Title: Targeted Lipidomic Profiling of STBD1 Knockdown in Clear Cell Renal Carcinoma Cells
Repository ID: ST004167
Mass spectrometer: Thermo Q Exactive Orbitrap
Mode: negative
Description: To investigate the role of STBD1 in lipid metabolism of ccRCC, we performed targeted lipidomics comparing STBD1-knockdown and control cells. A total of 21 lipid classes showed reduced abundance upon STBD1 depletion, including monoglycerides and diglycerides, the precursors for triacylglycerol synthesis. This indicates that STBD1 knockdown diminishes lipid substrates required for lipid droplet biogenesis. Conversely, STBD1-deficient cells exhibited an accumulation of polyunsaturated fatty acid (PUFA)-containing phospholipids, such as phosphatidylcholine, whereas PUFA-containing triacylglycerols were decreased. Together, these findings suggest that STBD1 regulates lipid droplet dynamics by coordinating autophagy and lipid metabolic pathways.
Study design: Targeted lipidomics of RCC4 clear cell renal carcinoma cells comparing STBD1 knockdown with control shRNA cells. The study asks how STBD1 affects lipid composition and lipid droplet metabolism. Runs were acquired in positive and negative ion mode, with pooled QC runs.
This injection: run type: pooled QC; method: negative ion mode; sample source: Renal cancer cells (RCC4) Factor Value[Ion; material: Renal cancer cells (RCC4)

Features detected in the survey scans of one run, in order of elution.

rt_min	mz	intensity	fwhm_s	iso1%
11.73	231.917	1.8e4	15	-
11.73	1164.754	1.6e4	13	-
11.75	709.544	1.4e5	8	45
11.75	626.573	6.0e4	7	-
11.75	708.547	3.5e4	7	-
11.75	850.610	2.7e4	11	69
11.75	716.561	1.7e4	10	-
11.78	928.627	1.2e5	16	61
11.78	996.614	5.8e4	16	-
11.78	910.660	4.9e4	7	-
11.78	1022.633	3.0e4	12	-
11.78	248.984	2.8e4	13	-
11.78	699.516	2.4e4	12	-
11.78	883.692	2.3e4	10	-
11.78	956.650	2.1e4	10	-
11.78	962.686	1.7e4	28	-
11.78	877.629	1.5e4	8	-
11.81	769.624	1.5e5	10	49
11.81	1166.778	1.2e5	8	76
11.81	954.642	6.9e4	13	-
11.81	1064.602	3.4e4	15	-
11.81	1234.766	2.9e4	7	-
11.81	936.671	2.7e4	41	-
11.81	837.610	2.3e4	8	-
11.81	265.851	2.2e4	60	-
11.81	507.876	1.7e4	10	-
11.81	918.596	1.6e4	11	-
11.81	1090.619	1.5e4	8	-
11.84	816.658	4.3e4	7	-
11.84	806.631	3.0e4	10	-
11.84	279.857	2.1e4	52	-
11.84	243.953	1.6e4	13	-
11.84	255.822	1.6e4	8	-
11.86	1008.712	1.4e5	7	66
11.86	696.616	1.0e5	7	41
11.86	972.738	9.2e4	7	-
11.86	1494.941	6.7e4	7	87
11.86	680.620	6.0e4	6	-
11.86	810.595	3.2e4	7	-
11.86	795.620	2.1e4	12	-
11.86	724.873	2.0e4	10	-
11.86	499.365	1.8e4	47	-
11.89	778.566	1.5e5	8	71
11.89	1154.716	9.5e4	7	-
11.89	743.613	9.1e4	8	-
11.89	682.581	7.1e4	6	-
11.89	679.608	4.7e4	6	-
11.89	668.577	4.5e4	10	-
11.89	955.646	4.1e4	15	-
11.89	229.108	2.2e4	24	-
11.92	746.570	1.6e5	8	46
11.92	980.618	1.5e5	8	51
11.92	1060.712	1.4e5	7	71
11.92	446.906	1.3e5	13	-
11.92	853.672	1.3e5	6	-
11.92	953.591	1.2e5	8	88
11.92	706.561	1.2e5	7	32
11.92	1058.635	1.1e5	8	68
11.92	1022.582	7.4e4	6	-
11.92	672.494	5.4e4	6	-
11.92	903.607	3.8e4	10	-
11.92	432.866	3.7e4	42	-
11.92	227.092	3.5e4	13	-
11.92	493.242	3.4e4	13	-
11.92	255.160	3.3e4	16	-
11.92	215.092	3.2e4	31	-
11.92	1126.625	3.1e4	11	-
11.92	289.129	2.2e4	23	-
11.92	228.160	2.2e4	88	-
11.92	817.580	2.0e4	15	-
11.92	213.015	2.0e4	36	-
11.94	514.894	1.2e5	59	-
11.94	271.228	8.5e4	692	-
11.94	1291.862	6.5e4	8	105
11.94	912.671	6.2e4	21	-
11.94	984.628	6.1e4	7	60
11.94	943.561	4.1e4	6	-
11.94	797.605	3.7e4	41	-
11.94	322.914	3.4e4	12	-
11.94	385.939	3.4e4	13	-
11.94	898.533	2.9e4	13	-
11.94	521.914	2.8e4	14	-
11.94	267.197	2.7e4	51	-
11.94	1189.767	2.7e4	24	97
11.97	868.668	6.2e4	7	-
11.97	527.447	4.8e4	5	-
11.97	213.113	4.6e4	244	-
11.97	1070.552	3.5e4	23	-
11.97	201.940	3.3e4	16	-
11.97	203.941	2.5e4	15	-
11.97	225.149	1.8e4	44	-
11.97	211.061	1.5e4	38	-
12.00	864.577	1.9e5	7	50
12.00	848.617	1.7e5	8	49
12.00	862.578	1.7e5	7	48
12.00	742.576	1.4e5	11	47
12.00	934.578	1.4e5	15	40
12.00	644.598	8.4e4	6	-
12.00	1383.873	3.2e4	6	-
12.00	400.910	2.5e4	39	-
12.00	857.564	2.5e4	10	-
12.00	1365.976	2.4e4	113	-
12.00	257.139	1.6e4	52	-
12.03	758.592	1.9e5	6	41
12.03	724.526	1.5e5	8	-
12.03	726.523	1.4e5	8	44
12.03	1030.741	1.0e5	6	67
12.03	700.610	1.0e5	8	54
12.03	908.561	1.0e5	11	67
12.03	780.594	9.6e4	11	-
12.03	976.549	6.6e4	11	-
12.03	729.614	5.9e4	6	-
12.03	1002.566	5.0e4	21	55
12.03	924.547	3.2e4	13	-
12.03	830.547	3.0e4	14	-
12.03	810.563	2.7e4	8	-
12.03	654.604	2.7e4	11	-
12.05	822.602	1.6e5	8	60
12.05	880.690	1.1e5	8	53
12.05	995.664	1.0e5	11	64
12.05	870.662	6.6e4	10	-
12.05	1063.651	5.7e4	10	50
12.05	1337.867	4.5e4	6	-
12.05	1131.639	3.7e4	10	58
12.05	1044.536	3.2e4	11	-
12.05	874.593	2.1e4	7	-
12.05	1121.612	1.5e4	10	-
12.08	778.566	1.5e5	7	-
12.08	1072.713	7.4e4	7	-
12.08	806.611	7.4e4	6	-
12.08	700.507	6.3e4	7	-
12.08	698.510	6.1e4	7	-
12.08	917.651	3.5e4	11	81
12.08	799.670	3.5e4	10	-
12.08	856.564	3.1e4	18	-
12.08	1037.638	2.0e4	13	-
12.11	901.664	6.4e4	11	46
12.11	1036.753	3.7e4	6	-
12.11	1095.745	3.4e4	8	-
12.11	791.492	2.3e4	6	-
12.11	764.581	2.0e4	15	-
12.11	986.641	1.8e4	6	92
12.13	947.660	6.5e4	7	52
12.13	789.611	5.3e4	6	-
12.13	912.632	4.6e4	6	-
12.16	744.592	4.5e4	13	44
12.16	205.839	1.5e4	26	-
12.19	221.842	3.5e4	20	-
12.19	939.687	2.1e4	18	-
12.19	257.819	1.7e4	13	-
12.22	1221.821	9.6e4	8	67
12.22	782.609	3.3e4	8	47
12.22	871.695	3.2e4	21	68
12.22	243.953	3.0e4	34	-
12.22	248.984	2.8e4	49	-
12.22	771.640	2.5e4	7	-
12.22	697.544	2.1e4	8	-
12.22	207.836	1.5e4	13	-
12.24	1206.811	1.1e5	7	72
12.24	716.622	2.9e4	7	-
12.27	913.669	3.8e4	15	-
12.27	706.592	3.0e4	7	-
12.27	859.627	2.8e4	17	-
12.27	809.630	1.8e4	15	-
12.30	1134.787	1.5e5	7	57
12.30	683.596	1.1e5	21	43
12.30	780.583	1.0e5	7	55
12.30	1197.785	6.1e4	8	77
12.30	982.632	4.7e4	7	-
12.30	1060.650	4.7e4	7	-
12.30	676.507	3.8e4	7	-
12.30	700.527	3.3e4	10	-
12.30	674.510	3.2e4	7	-
12.30	512.167	1.6e4	31	-
12.30	253.145	1.6e4	15	-
12.30	299.223	1.6e4	29	-
12.30	624.867	1.5e4	13	-
12.33	914.646	1.5e5	7	65
12.33	754.566	1.5e5	7	46
12.33	1238.753	1.4e5	8	69
12.33	1384.756	1.2e5	7	69
12.33	933.691	1.2e5	8	62
12.33	845.678	1.1e5	13	-
12.33	895.699	8.4e4	7	-
12.33	637.589	6.7e4	7	-
12.33	1306.740	5.3e4	7	-
12.33	955.605	5.0e4	12	96
12.33	1452.744	4.4e4	7	-
12.33	627.561	4.3e4	7	-
12.33	941.665	4.3e4	7	-
12.33	1374.727	4.0e4	7	-
12.33	900.714	3.3e4	13	-
12.33	752.568	2.8e4	7	-
12.33	1264.755	2.8e4	7	-
12.33	1024.602	2.7e4	10	-
12.33	226.966	2.3e4	41	-
12.33	816.577	2.1e4	21	-
12.33	791.601	2.0e4	23	-
12.33	891.670	1.7e4	13	-
12.33	502.138	1.6e4	34	-
12.35	866.591	1.3e5	8	-
12.35	784.668	1.3e5	7	66
12.35	498.915	2.6e4	26	-
12.35	589.901	1.9e4	38	-
12.35	232.914	1.7e4	15	-
12.35	638.826	1.7e4	26	-
12.35	281.212	1.6e4	33	-
12.35	249.964	1.5e4	18	-
12.38	966.648	1.7e5	8	58
12.38	824.611	1.5e5	8	47
12.38	727.621	1.4e5	7	-
12.38	864.594	1.1e5	8	60
12.38	888.631	1.1e5	7	72
12.38	709.611	6.1e4	15	-
12.38	806.597	5.3e4	20	57
12.38	778.618	4.8e4	7	-
12.38	714.844	3.5e4	69	-
12.38	512.879	3.4e4	49	-
12.38	745.558	2.7e4	13	-
12.38	1565.961	1.7e4	46	-
12.41	682.593	1.6e5	15	-
12.41	757.631	7.7e4	8	45
12.41	848.618	6.8e4	6	61
12.41	854.621	5.8e4	8	53
12.41	882.704	4.2e4	6	41
12.41	774.563	3.1e4	6	-
12.41	685.594	2.8e4	11	-
12.41	726.542	2.2e4	10	-
12.41	1139.751	2.2e4	21	72
12.41	648.855	2.0e4	46	-
12.41	279.857	1.9e4	33	-
12.44	792.582	1.6e5	6	66
12.44	714.524	9.6e4	6	44
12.44	712.526	8.3e4	6	-
12.44	684.618	7.8e4	6	46
12.44	674.587	7.1e4	6	-
12.44	746.592	4.1e4	6	-
12.44	808.628	3.4e4	18	-
12.44	786.844	2.3e4	39	-
12.44	325.863	2.1e4	8	-
12.44	704.815	2.0e4	25	-
12.46	936.676	9.5e4	8	56
12.46	885.680	5.1e4	6	-
12.49	652.589	1.6e5	8	50
12.49	642.561	1.5e5	7	43
12.49	570.838	1.9e4	41	-
12.49	527.872	1.5e4	15	-
12.52	978.648	8.8e4	8	55
12.52	1112.744	8.5e4	8	58
12.52	812.619	5.9e4	12	52
12.52	796.667	5.5e4	8	-
12.52	900.632	5.3e4	7	-
12.52	1034.729	4.4e4	7	-
12.52	640.840	2.4e4	67	-
12.52	1028.539	2.2e4	10	-
12.52	782.832	2.2e4	38	-
12.52	882.537	1.9e4	8	-
12.54	859.661	2.0e5	11	49
12.54	864.671	1.8e5	8	54
12.54	824.580	1.3e5	12	50
12.54	956.652	1.2e5	7	60
12.54	942.687	8.0e4	8	-
12.54	694.592	7.4e4	7	-
12.54	892.567	6.7e4	12	53
12.54	878.593	6.2e4	8	-
12.54	672.571	6.1e4	7	45
12.54	704.623	5.2e4	7	36
12.54	960.553	4.5e4	12	43
12.54	876.593	4.3e4	7	-
12.54	891.691	3.8e4	7	-
12.54	814.552	2.7e4	10	-
12.54	880.605	1.9e4	12	-
12.54	1096.527	1.8e4	8	-
12.54	222.878	1.6e4	33	-
12.54	950.526	1.5e4	8	-
12.54	493.243	1.5e4	23	-
12.54	298.247	1.5e4	18	-
12.57	714.626	1.6e5	7	47
12.57	704.596	1.1e5	7	-
12.57	786.602	5.7e4	8	43
12.57	706.595	4.6e4	7	-
12.57	947.771	3.6e4	13	-
12.57	699.590	2.7e4	10	-
12.60	1144.688	1.2e5	7	56
12.60	1132.718	1.0e5	7	58
12.60	1290.690	9.0e4	7	66
12.60	1103.716	6.7e4	7	48
12.60	1212.677	6.0e4	7	64
12.60	1171.697	4.7e4	7	-
12.60	1102.703	4.1e4	7	-
12.60	1185.646	4.1e4	7	-
12.60	1066.671	3.1e4	7	-
12.60	1148.698	2.7e4	8	-
12.60	1359.681	2.4e4	7	-
12.60	1072.655	1.9e4	10	-
12.60	269.176	1.7e4	44	-
12.60	377.273	1.7e4	52	-
12.60	270.216	1.6e4	56	-
12.63	668.576	1.2e5	8	-
12.63	643.533	8.1e4	7	-
12.63	669.549	2.4e4	10	-
12.63	379.269	1.9e4	33	-
12.63	219.087	1.8e4	106	-
12.65	507.876	2.3e4	52	-
12.65	753.532	1.7e4	10	-
12.68	1250.797	1.1e5	6	79
12.68	294.179	1.0e5	16	-
12.68	265.148	9.8e4	13	13
12.68	1172.781	6.5e4	6	49
12.68	239.949	6.2e4	20	-
12.68	421.227	4.6e4	11	-
12.68	371.901	4.2e4	11	-
12.68	241.946	2.5e4	11	-
12.68	767.410	2.3e4	6	-
12.68	508.877	2.0e4	21	-
12.68	220.147	1.9e4	21	-
12.68	390.902	1.6e4	15	-
12.68	275.880	1.6e4	15	-
12.71	473.283	1.5e5	15	36
12.71	684.547	1.1e5	10	-
12.71	782.608	1.1e5	18	51
12.71	631.508	1.0e5	6	-
12.71	826.595	8.5e4	11	39
12.71	239.903	5.8e4	11	-
12.71	439.889	5.0e4	26	-
12.71	695.456	4.3e4	6	-
12.71	732.592	4.1e4	10	40
12.71	773.412	3.6e4	6	-
12.71	894.581	3.0e4	13	53
12.71	396.891	2.9e4	20	-
12.71	757.417	2.9e4	6	-
12.71	771.412	2.8e4	6	-
12.71	962.567	2.7e4	8	-
12.71	772.413	2.6e4	6	-
12.71	250.982	2.6e4	23	-
12.71	755.417	2.4e4	6	-
12.71	285.909	2.3e4	10	-
12.71	850.596	2.3e4	15	59
12.71	940.625	2.1e4	16	83
12.71	511.853	1.9e4	29	-
12.71	378.154	1.9e4	26	-
12.71	816.570	1.9e4	13	-
12.71	1031.601	1.9e4	16	-
12.71	375.878	1.8e4	28	-
12.71	953.695	1.8e4	8	-
12.71	846.622	1.7e4	18	-
12.71	768.398	1.6e4	6	-
12.71	208.065	1.6e4	21	-
12.71	362.167	1.5e4	13	-
12.71	237.108	1.5e4	8	-
12.71	227.894	1.5e4	11	-
12.71	365.888	1.5e4	15	-
12.73	885.708	7.9e4	13	50
12.73	675.517	5.3e4	10	-
12.73	225.897	4.3e4	13	-
12.73	1191.782	2.3e4	26	103
12.73	231.871	1.7e4	28	-
12.73	930.597	1.5e4	11	-
12.76	872.681	7.3e4	8	-
12.76	1125.624	1.7e4	10	-
12.79	874.641	1.2e5	13	55
12.79	710.563	4.8e4	7	-
12.79	862.654	4.8e4	10	58
12.79	985.638	4.7e4	24	-
12.79	1199.627	3.6e4	16	69
12.79	919.652	3.2e4	10	-
12.79	737.576	2.9e4	7	-
12.79	1121.611	2.8e4	13	64
12.79	229.920	2.7e4	15	-
12.79	942.624	2.3e4	10	-
12.79	231.917	2.1e4	28	-
12.79	1055.625	2.0e4	8	-
12.79	1267.614	2.0e4	8	-
12.79	217.865	1.7e4	51	-
12.82	995.666	1.7e5	13	57
12.82	870.705	1.6e5	8	-
12.82	670.592	1.5e5	7	52
12.82	1063.654	9.9e4	11	50
12.82	1131.641	7.0e4	11	48
12.82	219.845	5.6e4	15	-
12.82	697.611	5.0e4	7	-
12.82	799.669	4.9e4	8	63
12.82	701.533	4.5e4	7	65
12.82	221.842	4.0e4	15	-
12.82	938.691	3.8e4	7	44
12.82	1053.625	3.4e4	11	-
12.82	918.654	3.2e4	11	-
12.82	1189.600	2.3e4	8	-
12.82	989.648	2.1e4	7	-
12.82	335.891	1.8e4	15	-
12.82	265.851	1.7e4	10	-
12.82	325.863	1.6e4	8	-
12.82	700.532	1.5e4	10	-
12.84	823.766	1.3e5	29	59
12.84	654.605	6.9e4	7	-
12.84	947.772	4.8e4	13	70
12.84	851.788	3.6e4	28	-
12.84	941.706	3.0e4	10	-
12.84	1050.661	3.0e4	11	-
12.84	957.661	2.1e4	10	-
